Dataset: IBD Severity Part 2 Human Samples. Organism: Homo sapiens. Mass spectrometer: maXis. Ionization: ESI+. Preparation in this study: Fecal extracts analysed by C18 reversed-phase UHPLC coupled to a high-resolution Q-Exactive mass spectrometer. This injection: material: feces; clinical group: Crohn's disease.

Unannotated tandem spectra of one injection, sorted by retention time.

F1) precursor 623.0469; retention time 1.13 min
msms <- data.frame(productMz = c(289.942, 331.954, 351.961, 393.973, 413.980, 415.972, 455.986, 457.985, 475.993, 477.988, 540.007, 541.008, 558.016),
  int = c(5, 12, 7, 15, 13, 10, 16, 6, 23, 37, 100, 10, 37))

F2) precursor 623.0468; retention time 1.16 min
msms <- data.frame(productMz = c(289.940, 291.938, 329.959, 331.955, 351.962, 353.956, 373.962, 393.972, 413.975, 415.973, 455.987, 457.983, 475.995, 477.989, 478.987, 540.007, 541.007, 558.016, 559.022),
  int = c(5, 5, 5, 11, 8, 4, 4, 20, 12, 17, 21, 5, 18, 40, 6, 100, 12, 41, 5))

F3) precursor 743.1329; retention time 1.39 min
msms <- data.frame(productMz = c(105.069, 122.097, 123.100, 274.090, 477.988, 622.031, 623.032, 624.020, 644.003, 705.983),
  int = c(14, 18, 4, 4, 4, 100, 15, 4, 10, 6))

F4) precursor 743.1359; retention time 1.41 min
msms <- data.frame(productMz = c(85.044, 105.069, 122.096, 123.100, 186.084, 622.030, 622.175, 623.031, 624.037, 644.007),
  int = c(3, 9, 28, 5, 4, 100, 4, 24, 7, 5))

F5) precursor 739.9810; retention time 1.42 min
msms <- data.frame(productMz = c(105.070, 122.097, 540.032, 622.026, 623.031, 644.001),
  int = c(29, 38, 4, 100, 10, 7))

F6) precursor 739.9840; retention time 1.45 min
msms <- data.frame(productMz = c(105.070, 122.096, 288.925, 622.030, 623.031, 644.005),
  int = c(12, 12, 4, 100, 14, 7))

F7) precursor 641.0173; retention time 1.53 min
msms <- data.frame(productMz = c(540.802, 602.020, 619.962),
  int = c(75, 100, 80))

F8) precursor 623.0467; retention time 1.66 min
msms <- data.frame(productMz = c(289.943, 329.960, 331.953, 351.959, 353.956, 393.974, 413.978, 415.971, 455.988, 457.985, 475.993, 477.988, 478.991, 540.006, 541.007, 558.018, 559.027),
  int = c(7, 5, 12, 6, 7, 18, 12, 15, 19, 5, 18, 38, 5, 100, 13, 32, 5))

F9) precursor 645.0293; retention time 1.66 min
msms <- data.frame(productMz = c(300.955, 643.239),
  int = c(42, 100))

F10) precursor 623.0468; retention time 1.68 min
msms <- data.frame(productMz = c(289.944, 331.951, 351.959, 393.971, 413.978, 415.974, 455.986, 475.995, 477.989, 540.006, 541.008, 558.017),
  int = c(4, 6, 7, 14, 12, 12, 14, 15, 32, 100, 13, 31))

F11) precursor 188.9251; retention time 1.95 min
msms <- data.frame(productMz = c(55.935, 56.967, 59.930, 60.988, 72.938, 74.956, 80.944, 84.961, 85.964, 88.952, 100.958, 102.970, 108.945, 114.916, 116.932, 117.942, 118.937, 120.961, 122.968, 134.942, 140.957, 152.953, 158.969, 170.962, 176.980, 186.938, 187.027),
  int = c(14, 5, 6, 5, 8, 7, 4, 100, 4, 5, 5, 16, 4, 5, 18, 4, 4, 8, 4, 14, 5, 7, 4, 12, 8, 4, 4))

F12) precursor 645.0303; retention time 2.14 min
msms <- data.frame(productMz = c(481.202, 625.225, 643.239),
  int = c(4, 3, 100))

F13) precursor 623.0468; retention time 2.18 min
msms <- data.frame(productMz = c(143.071, 269.940, 289.943, 331.957, 351.961, 353.956, 393.970, 395.966, 413.977, 415.973, 455.987, 457.980, 475.993, 477.990, 540.007, 541.004, 558.015, 559.020),
  int = c(9, 5, 4, 8, 5, 4, 15, 5, 12, 12, 17, 6, 20, 42, 100, 12, 37, 5))

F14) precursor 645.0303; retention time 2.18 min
msms <- data.frame(productMz = c(643.244),
  int = c(100))

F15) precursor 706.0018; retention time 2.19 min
msms <- data.frame(productMz = c(539.162, 540.161, 622.028, 644.010, 645.008),
  int = c(40, 4, 4, 100, 12))

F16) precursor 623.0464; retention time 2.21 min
msms <- data.frame(productMz = c(289.945, 331.953, 351.963, 393.972, 413.977, 415.973, 455.990, 457.984, 475.995, 477.992, 478.985, 540.007, 541.010, 558.016, 559.023),
  int = c(6, 8, 8, 13, 7, 13, 21, 6, 19, 40, 5, 100, 19, 33, 6))

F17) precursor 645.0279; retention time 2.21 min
msms <- data.frame(productMz = c(374.060, 423.139, 583.205, 625.228, 626.228, 643.243),
  int = c(3, 4, 3, 7, 5, 100))

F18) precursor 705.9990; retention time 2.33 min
msms <- data.frame(productMz = c(445.003, 539.166, 540.165, 602.033, 644.013, 645.008, 646.027),
  int = c(4, 16, 10, 5, 100, 15, 5))

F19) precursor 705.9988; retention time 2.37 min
msms <- data.frame(productMz = c(539.169, 643.918, 644.011, 645.012, 689.296),
  int = c(9, 5, 100, 19, 5))

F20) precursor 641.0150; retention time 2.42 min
msms <- data.frame(productMz = c(303.515, 330.111, 330.618, 568.830, 602.006),
  int = c(34, 100, 33, 30, 35))

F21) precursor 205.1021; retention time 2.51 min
msms <- data.frame(productMz = c(89.040, 91.056, 92.056, 103.055, 115.055, 116.060, 117.058, 118.065, 119.068, 127.056, 130.066, 132.082, 142.064, 143.074, 144.081, 146.059, 155.064, 159.093, 170.062, 171.063),
  int = c(4, 44, 4, 9, 62, 7, 36, 100, 4, 3, 41, 39, 20, 74, 27, 31, 4, 7, 9, 3))

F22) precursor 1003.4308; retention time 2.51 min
msms <- data.frame(productMz = c(85.029, 98.035, 143.070, 145.049, 168.064, 185.082, 203.092, 204.087, 221.102, 279.148, 325.112, 383.159, 384.161, 441.201, 442.196, 545.213, 753.560, 765.296, 839.838),
  int = c(6, 5, 66, 10, 5, 18, 42, 23, 100, 5, 9, 17, 5, 9, 5, 5, 4, 6, 5))

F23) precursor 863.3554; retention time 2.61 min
msms <- data.frame(productMz = c(204.086, 222.106),
  int = c(100, 40))

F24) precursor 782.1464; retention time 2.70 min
msms <- data.frame(productMz = c(144.081, 145.083, 157.084, 161.107, 162.109, 186.077, 522.510, 622.033),
  int = c(100, 11, 12, 38, 5, 3, 3, 23))

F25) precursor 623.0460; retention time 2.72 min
msms <- data.frame(productMz = c(289.940, 331.955, 351.962, 353.955, 373.967, 393.973, 413.978, 415.973, 416.967, 455.987, 457.986, 475.995, 477.990, 478.993, 540.006, 541.009, 558.017, 559.023),
  int = c(6, 12, 7, 4, 4, 17, 11, 10, 4, 15, 8, 23, 32, 4, 100, 9, 29, 5))

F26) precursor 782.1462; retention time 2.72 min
msms <- data.frame(productMz = c(143.073, 144.081, 145.086, 157.085, 161.108, 621.972, 622.034, 623.029),
  int = c(5, 100, 17, 5, 31, 4, 23, 4))

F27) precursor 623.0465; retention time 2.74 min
msms <- data.frame(productMz = c(331.956, 351.961, 393.974, 413.976, 415.975, 455.989, 475.994, 477.991, 540.006, 541.006, 558.015, 559.020),
  int = c(7, 5, 14, 13, 9, 15, 19, 32, 100, 11, 28, 5))

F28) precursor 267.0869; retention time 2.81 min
msms <- data.frame(productMz = c(72.083, 113.107, 120.082, 121.084, 132.033, 133.023, 146.032, 149.032, 154.021, 163.065, 165.022, 167.001, 171.912, 176.035, 185.051, 237.102, 255.060, 256.004, 256.064, 265.057),
  int = c(6, 11, 100, 9, 8, 7, 12, 12, 7, 20, 6, 6, 6, 8, 20, 5, 15, 5, 8, 5))

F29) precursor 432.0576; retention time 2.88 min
msms <- data.frame(productMz = c(256.016, 257.018, 258.013, 259.015, 260.011),
  int = c(100, 13, 63, 5, 4))

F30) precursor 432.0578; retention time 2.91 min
msms <- data.frame(productMz = c(256.016, 257.017, 258.013, 259.015, 260.010),
  int = c(100, 12, 66, 8, 4))

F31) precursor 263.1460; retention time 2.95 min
msms <- data.frame(productMz = c(70.066, 84.961, 89.038, 91.053, 93.071, 103.055, 116.073, 117.036, 118.070, 120.081, 128.049, 132.080, 134.035, 145.029, 146.059, 149.061, 157.079, 177.055),
  int = c(21, 4, 8, 6, 9, 27, 4, 11, 4, 100, 3, 5, 5, 7, 4, 3, 4, 4))

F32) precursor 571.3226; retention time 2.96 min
msms <- data.frame(productMz = c(70.065, 86.097, 133.064, 164.107, 178.120, 196.132, 197.135, 210.116, 213.087, 215.141, 216.138, 230.114, 230.142, 231.115, 243.135, 245.184, 277.186, 305.192, 307.203, 323.195, 324.199, 353.206, 371.218, 372.217, 389.224, 392.195, 506.171, 533.281),
  int = c(5, 9, 5, 5, 4, 40, 8, 5, 10, 43, 7, 100, 13, 11, 15, 19, 8, 9, 5, 78, 14, 14, 31, 7, 9, 4, 5, 6))

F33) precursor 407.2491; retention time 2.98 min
msms <- data.frame(productMz = c(85.027, 86.097, 128.110, 132.103, 140.106, 144.068, 164.107, 168.102, 169.075, 176.107, 186.115, 194.119, 196.132, 210.118, 212.127, 214.144, 230.139, 231.141, 245.188, 258.132, 277.192, 279.204, 291.009, 323.197, 324.200, 325.212, 371.219, 372.224),
  int = c(9, 27, 9, 6, 11, 6, 48, 13, 7, 6, 9, 19, 31, 8, 36, 9, 100, 15, 9, 6, 9, 6, 7, 30, 8, 8, 16, 6))

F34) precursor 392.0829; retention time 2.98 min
msms <- data.frame(productMz = c(226.033, 227.036, 228.035, 236.098, 237.100, 243.056, 269.075, 271.073, 281.022, 296.091, 312.116, 313.118, 314.117),
  int = c(69, 7, 3, 7, 6, 8, 43, 7, 3, 4, 100, 12, 6))

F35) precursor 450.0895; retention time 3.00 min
msms <- data.frame(productMz = c(171.026, 208.100, 226.033, 227.036, 236.029, 236.097, 237.105, 269.075, 270.078, 271.075, 295.094, 296.092, 299.036, 359.257, 370.122, 371.126, 372.121, 450.084),
  int = c(3, 4, 51, 11, 3, 14, 7, 100, 19, 10, 10, 5, 3, 4, 80, 18, 8, 8))

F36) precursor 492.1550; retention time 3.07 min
msms <- data.frame(productMz = c(120.080, 135.054, 150.092, 151.095, 168.100, 182.064, 183.065, 217.132, 282.118, 283.134, 284.130, 311.084, 316.111, 317.118, 318.106, 337.913, 347.045),
  int = c(11, 12, 27, 7, 4, 83, 13, 4, 6, 16, 9, 5, 100, 25, 6, 4, 4))

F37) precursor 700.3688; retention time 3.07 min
msms <- data.frame(productMz = c(86.096, 200.018, 213.090, 230.114, 231.118, 242.086, 259.093, 260.099, 326.173, 329.185, 352.188, 354.165, 372.176, 373.179, 374.178, 426.248, 471.244, 622.031, 644.005),
  int = c(5, 3, 7, 100, 18, 3, 31, 5, 3, 9, 4, 11, 45, 8, 3, 6, 20, 4, 9))

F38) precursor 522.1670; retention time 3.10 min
msms <- data.frame(productMz = c(120.081, 136.076, 150.092, 151.099, 152.102, 165.065, 182.064, 183.070, 196.032, 313.141, 331.095, 346.123, 347.123, 348.107),
  int = c(12, 4, 23, 12, 4, 26, 26, 4, 4, 12, 4, 100, 20, 8))

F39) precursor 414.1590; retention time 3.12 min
msms <- data.frame(productMz = c(172.098, 208.100, 226.034, 227.036, 228.028, 236.095, 237.102, 238.104, 269.075, 270.078, 271.074, 295.090, 296.093),
  int = c(9, 14, 16, 4, 5, 15, 21, 5, 100, 22, 8, 19, 6))

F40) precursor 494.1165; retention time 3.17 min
msms <- data.frame(productMz = c(172.097, 226.033, 236.094, 237.103, 269.075, 270.077, 271.073, 295.090, 296.093, 349.030, 414.148, 415.148),
  int = c(7, 5, 3, 5, 100, 20, 6, 21, 5, 12, 30, 7))

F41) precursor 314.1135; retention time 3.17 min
msms <- data.frame(productMz = c(91.054, 103.055, 105.071, 106.074, 115.054, 118.042, 131.052, 133.065, 134.069, 143.059, 161.060, 162.064, 193.087),
  int = c(4, 13, 47, 3, 18, 12, 3, 78, 9, 5, 100, 13, 20))

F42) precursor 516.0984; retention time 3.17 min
msms <- data.frame(productMz = c(168.061, 269.073, 295.089, 378.123, 436.131, 437.133, 438.126, 452.098),
  int = c(7, 11, 14, 4, 100, 31, 9, 3))

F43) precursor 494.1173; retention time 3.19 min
msms <- data.frame(productMz = c(172.097, 226.031, 236.095, 237.102, 269.075, 270.078, 271.073, 295.091, 349.030, 414.148, 415.151),
  int = c(8, 4, 4, 4, 100, 20, 4, 20, 5, 24, 7))

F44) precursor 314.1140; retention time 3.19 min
msms <- data.frame(productMz = c(103.055, 105.070, 106.074, 115.055, 118.043, 131.050, 133.065, 134.069, 161.060, 162.063, 193.086),
  int = c(9, 67, 6, 12, 11, 4, 79, 9, 100, 8, 12))

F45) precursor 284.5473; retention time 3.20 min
msms <- data.frame(productMz = c(84.960, 100.073, 114.093, 146.061, 156.139, 157.143, 226.909, 252.118, 252.969, 269.116),
  int = c(3, 3, 5, 3, 100, 6, 4, 5, 3, 9))

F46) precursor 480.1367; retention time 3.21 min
msms <- data.frame(productMz = c(158.121, 183.159, 236.098, 243.068, 269.075, 270.077, 271.082, 295.088, 296.098, 349.029, 400.170, 401.174),
  int = c(10, 3, 3, 3, 100, 16, 4, 21, 4, 3, 20, 10))

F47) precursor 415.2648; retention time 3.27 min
msms <- data.frame(productMz = c(158.117, 237.103, 238.106, 263.122, 285.069, 368.196),
  int = c(5, 100, 18, 17, 5, 10))

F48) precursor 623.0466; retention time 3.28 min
msms <- data.frame(productMz = c(269.939, 289.944, 331.955, 351.961, 393.972, 395.973, 413.978, 415.974, 455.988, 457.985, 475.992, 477.989, 478.982, 540.006, 541.012, 558.016, 559.022),
  int = c(5, 6, 7, 9, 23, 6, 15, 9, 21, 8, 24, 41, 5, 100, 14, 38, 5))

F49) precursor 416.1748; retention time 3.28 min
msms <- data.frame(productMz = c(70.068, 158.118, 174.074, 214.030, 237.035, 237.103, 238.107, 263.119, 285.071, 368.198, 369.199),
  int = c(5, 5, 3, 3, 3, 100, 15, 11, 9, 10, 7))

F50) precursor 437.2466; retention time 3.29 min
msms <- data.frame(productMz = c(81.070, 136.081, 137.079, 212.103, 213.974, 231.002, 233.002, 258.997, 260.002, 260.995, 262.001, 391.171),
  int = c(4, 4, 4, 6, 4, 14, 8, 100, 21, 17, 6, 6))

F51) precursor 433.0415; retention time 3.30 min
msms <- data.frame(productMz = c(172.099, 229.005, 231.002, 237.104, 238.107, 257.000, 258.006, 258.996, 259.999, 260.995, 263.115, 264.118),
  int = c(4, 20, 9, 35, 10, 100, 9, 53, 3, 4, 4, 4))
